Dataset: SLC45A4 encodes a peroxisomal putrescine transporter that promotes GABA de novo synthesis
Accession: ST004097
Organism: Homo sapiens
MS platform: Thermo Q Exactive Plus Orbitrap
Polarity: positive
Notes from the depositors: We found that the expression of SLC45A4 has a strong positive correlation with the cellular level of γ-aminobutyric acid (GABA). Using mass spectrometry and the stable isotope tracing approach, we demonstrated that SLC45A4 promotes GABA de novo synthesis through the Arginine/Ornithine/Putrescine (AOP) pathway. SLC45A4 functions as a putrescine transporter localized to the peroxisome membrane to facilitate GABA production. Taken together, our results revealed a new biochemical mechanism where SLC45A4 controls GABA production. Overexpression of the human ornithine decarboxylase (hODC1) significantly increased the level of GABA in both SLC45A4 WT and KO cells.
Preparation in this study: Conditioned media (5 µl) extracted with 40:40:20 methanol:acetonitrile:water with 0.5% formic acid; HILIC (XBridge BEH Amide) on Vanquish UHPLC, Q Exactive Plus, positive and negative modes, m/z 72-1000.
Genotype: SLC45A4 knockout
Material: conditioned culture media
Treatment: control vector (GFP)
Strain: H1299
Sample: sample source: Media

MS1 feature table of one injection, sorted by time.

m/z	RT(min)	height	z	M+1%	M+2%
261.131	17.04	4.9e4	-	-	-
99.081	17.05	4.4e4	-	-	-
219.110	17.05	7.6e4	-	-	-
109.076	17.05	4.1e4	-	-	-
107.967	17.06	4.3e4	-	-	-
213.160	17.07	4.8e4	-	-	-
139.087	17.07	4.1e4	-	-	-
164.930	17.08	1.5e5	-	-	-
446.260	17.08	5.0e4	-	-	-
191.092	17.08	4.9e4	-	-	-
214.180	17.08	4.6e4	-	-	-
256.264	17.08	4.5e4	-	-	-
476.307	17.08	1.4e5	-	-	-
200.989	17.08	5.8e4	-	-	-
186.996	17.08	5.5e4	-	-	-
376.211	17.08	4.6e4	-	-	-
437.792	17.08	4.3e4	-	-	-
236.149	17.08	4.1e4	-	-	-
636.417	17.09	1.0e5	-	-	-
433.284	17.09	5.1e4	-	-	-
211.096	17.11	7.4e4	-	-	-
147.113	17.11	5.0e4	-	-	-
240.108	17.11	4.4e4	-	-	-
202.108	17.11	4.1e4	-	-	-
278.212	17.11	4.9e4	-	-	-
284.185	17.11	4.5e4	-	-	-
124.097	17.12	7.4e4	-	-	-
128.107	17.12	4.3e4	-	-	-
451.288	17.12	6.2e4	-	-	-
606.370	17.12	5.0e4	-	-	-
301.141	17.12	4.9e4	-	-	-
98.072	17.12	4.7e4	-	-	-
206.129	17.12	4.2e4	-	-	-
360.223	17.13	1.5e5	-	-	-
415.278	17.13	1.2e5	-	-	-
197.090	17.13	9.0e4	-	-	-
503.330	17.13	5.6e4	-	-	-
183.113	17.13	4.1e4	-	-	-
186.149	17.14	4.4e4	-	-	-
225.110	17.14	5.5e4	-	-	-
211.096	17.15	6.5e4	-	-	-
459.806	17.16	4.1e4	-	-	-
437.793	17.17	5.9e4	-	-	-
385.091	17.17	4.4e4	-	-	-
141.091	17.17	4.3e4	-	-	-
100.051	17.17	4.3e4	-	-	-
231.084	17.18	4.3e4	-	-	-
395.239	17.19	4.5e4	-	-	-
335.181	17.20	4.5e4	-	-	-
180.087	17.20	4.1e4	-	-	-
197.122	17.20	6.8e4	-	-	-
211.096	17.20	6.7e4	-	-	-
389.258	17.22	7.9e4	-	-	-
446.260	17.23	4.5e4	-	-	-
606.370	17.23	4.4e4	-	-	-
284.185	17.23	4.2e4	-	-	-
168.946	17.24	4.6e4	-	-	-
407.262	17.24	4.5e4	-	-	-
139.012	17.25	4.7e4	-	-	-
241.148	17.25	5.0e4	-	-	-
231.084	17.26	4.6e4	-	-	-
183.062	17.27	4.6e4	-	-	-
158.081	17.27	4.2e4	-	-	-
205.107	17.28	4.1e4	-	-	-
448.276	17.29	5.2e4	-	-	-
143.082	17.29	5.0e4	-	-	-
191.103	17.29	4.4e4	-	-	-
184.889	17.30	7.7e4	-	-	-
344.207	17.30	4.6e4	-	-	-
150.092	17.31	4.9e4	-	-	-
166.052	17.33	4.7e4	-	-	-
606.370	17.33	4.2e4	-	-	-
407.262	17.33	5.2e4	-	-	-
395.239	17.33	4.6e4	-	-	-
75.101	17.37	4.5e4	-	-	-
120.102	17.38	5.0e4	-	-	-
318.264	17.38	6.4e4	-	-	-
119.082	17.38	6.2e4	-	-	-
159.113	17.39	5.8e4	-	-	-
281.159	17.39	4.5e4	-	-	-
335.181	17.40	4.5e4	-	-	-
200.005	17.40	4.8e4	-	-	-
231.084	17.40	4.7e4	-	-	-
211.096	17.41	6.4e4	-	-	-
222.170	17.41	4.1e4	-	-	-
239.978	17.41	4.1e4	-	-	-
158.081	17.42	4.2e4	-	-	-
138.030	17.42	4.1e4	-	-	-
206.028	17.43	6.7e4	-	-	-
195.114	17.43	8.2e4	-	-	-
135.102	17.43	5.8e4	-	-	-
237.164	17.43	5.0e4	-	-	-
255.120	17.44	5.0e4	-	-	-
191.092	17.44	4.3e4	-	-	-
228.160	17.44	4.1e4	-	-	-
236.149	17.44	4.1e4	-	-	-
145.061	17.47	4.2e4	-	-	-
249.073	17.48	4.7e4	-	-	-
240.152	17.49	9.5e4	-	-	-
160.062	17.49	4.5e4	-	-	-
407.262	17.49	5.0e4	-	-	-
244.264	17.49	4.3e4	-	-	-
281.159	17.50	4.4e4	-	-	-
128.107	17.50	4.3e4	-	-	-
206.067	17.50	4.1e4	-	-	-
139.012	17.50	4.4e4	-	-	-
503.330	17.51	5.5e4	-	-	-
200.023	17.53	6.0e4	-	-	-
415.780	17.53	4.8e4	-	-	-
168.946	17.53	4.2e4	-	-	-
132.066	17.53	4.1e4	-	-	-
432.281	17.54	2.3e5	-	-	-
176.140	17.54	2.0e5	-	-	-
301.205	17.54	1.3e5	-	-	-
520.334	17.54	8.8e4	-	-	-
606.370	17.54	4.8e4	-	-	-
183.113	17.54	4.2e4	-	-	-
371.252	17.56	7.3e4	-	-	-
227.176	17.56	4.8e4	-	-	-
241.050	17.56	4.4e4	-	-	-
226.165	17.56	4.4e4	-	-	-
272.171	17.56	2.3e5	-	-	-
133.086	17.56	1.9e5	-	-	-
345.232	17.56	1.2e5	-	-	-
372.260	17.56	7.5e4	-	-	-
376.211	17.56	4.9e4	-	-	-
195.114	17.57	8.0e4	-	-	-
429.275	17.57	4.8e4	-	-	-
126.066	17.57	4.1e4	-	-	-
222.005	17.61	6.4e4	-	-	-
262.907	17.61	4.8e4	-	-	-
276.196	17.62	4.3e4	-	-	-
199.046	17.62	4.3e4	-	-	-
139.075	17.62	4.3e4	-	-	-
142.086	17.63	4.7e4	-	-	-
183.062	17.63	4.5e4	-	-	-
99.081	17.63	4.3e4	-	-	-
98.061	17.64	6.0e4	-	-	-
280.954	17.65	6.3e4	-	-	-
415.779	17.65	4.8e4	-	-	-
473.301	17.66	4.3e4	-	-	-
724.469	17.66	5.3e4	-	-	-
131.082	17.66	5.0e4	-	-	-
187.144	17.66	4.9e4	-	-	-
158.081	17.66	4.3e4	-	-	-
283.175	17.67	1.8e5	-	-	-
227.139	17.67	1.5e5	-	-	-
244.166	17.67	7.6e4	-	-	-
158.118	17.67	5.6e4	-	-	-
107.967	17.67	4.4e4	-	-	-
116.090	17.68	1.0e5	-	-	-
143.082	17.68	4.1e4	-	-	-
459.304	17.68	1.0e5	-	-	-
481.317	17.68	7.9e4	-	-	-
201.073	17.68	5.2e4	-	-	-
196.133	17.68	5.2e4	-	-	-
246.153	17.68	4.4e4	-	-	-
393.265	17.69	1.2e5	-	-	-
548.364	17.69	1.2e5	-	-	-
211.096	17.69	6.3e4	-	-	-
194.139	17.70	4.5e4	-	-	-
416.286	17.70	1.1e5	-	-	-
395.239	17.70	4.6e4	-	-	-
100.087	17.72	5.2e4	-	-	-
230.917	17.72	4.5e4	-	-	-
173.129	17.72	4.4e4	-	-	-
75.100	17.72	4.3e4	-	-	-
98.072	17.72	4.3e4	-	-	-
316.197	17.73	2.1e5	-	-	-
177.112	17.73	8.2e4	-	-	-
437.793	17.73	4.9e4	-	-	-
216.160	17.73	4.5e4	-	-	-
237.164	17.73	4.4e4	-	-	-
241.050	17.73	4.2e4	-	-	-
139.087	17.73	4.2e4	-	-	-
592.391	17.74	1.1e5	-	-	-
197.128	17.74	4.6e4	-	-	-
158.081	17.74	4.2e4	-	-	-
227.212	17.75	6.5e4	-	-	-
438.379	17.75	5.2e4	-	-	-
286.249	17.75	4.8e4	-	-	-
393.767	17.75	4.6e4	-	-	-
482.405	17.75	4.3e4	-	-	-
255.207	17.75	4.6e4	-	-	-
109.102	17.75	4.4e4	-	-	-
184.097	17.76	4.5e4	-	-	-
123.117	17.76	4.3e4	-	-	-
179.128	17.78	4.5e4	-	-	-
169.127	17.78	1.0e5	-	-	-
306.300	17.78	4.4e4	-	-	-
236.149	17.78	4.3e4	-	-	-
376.212	17.78	4.2e4	-	-	-
373.176	17.79	4.9e4	-	-	-
264.253	17.79	1.0e5	-	-	-
355.233	17.79	9.1e4	-	-	-
301.141	17.79	5.7e4	-	-	-
250.179	17.79	4.6e4	-	-	-
444.380	17.80	4.1e4	-	-	-
152.100	17.80	1.9e5	-	-	-
402.211	17.80	4.6e4	-	-	-
